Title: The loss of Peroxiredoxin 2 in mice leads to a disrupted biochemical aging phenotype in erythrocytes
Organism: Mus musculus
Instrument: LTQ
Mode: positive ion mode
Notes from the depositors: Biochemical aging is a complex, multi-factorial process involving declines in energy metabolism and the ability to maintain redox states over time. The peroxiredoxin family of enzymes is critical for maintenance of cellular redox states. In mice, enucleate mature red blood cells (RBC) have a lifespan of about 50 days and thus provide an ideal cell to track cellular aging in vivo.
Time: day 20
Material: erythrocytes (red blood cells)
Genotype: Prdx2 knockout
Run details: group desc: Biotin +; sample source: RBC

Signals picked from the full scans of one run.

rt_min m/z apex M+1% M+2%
5.30 796.6 2.8e4 - -
5.30 797.4 2.8e4 - -
5.30 799.3 2.7e4 - -
5.30 698.8 2.5e4 - -
5.30 888.4 2.2e4 - -
5.30 583.2 1.9e4 - -
5.30 498.3 1.8e4 - -
5.30 659.2 1.8e4 - -
5.30 735.0 1.8e4 - -
5.30 497.2 1.4e4 - -
5.31 311.3 5.4e4 - -
5.31 770.4 4.1e4 - -
5.31 432.3 3.7e4 - -
5.31 887.0 3.1e4 - -
5.31 766.7 3.1e4 - -
5.31 178.2 3.0e4 - -
5.31 703.8 2.9e4 - -
5.31 306.1 2.7e4 - -
5.31 795.5 2.6e4 - -
5.31 254.2 2.5e4 - -
5.31 798.5 2.3e4 - -
5.31 190.1 2.1e4 - -
5.31 623.1 1.7e4 - -
5.31 649.5 1.7e4 - -
5.31 705.6 1.6e4 - -
5.31 162.0 1.3e4 - -
5.31 415.4 5.7e4 - -
5.31 257.2 5.2e4 - -
5.31 171.2 4.9e4 - -
5.31 315.3 4.2e4 - -
5.31 256.2 3.4e4 - -
5.31 722.7 3.4e4 - -
5.31 294.2 2.9e4 - -
5.31 284.1 2.7e4 - -
5.31 160.3 2.4e4 - -
5.31 586.3 2.3e4 - -
5.31 904.0 2.1e4 - -
5.31 131.2 1.9e4 - -
5.31 879.3 1.8e4 - -
5.31 680.2 1.8e4 - -
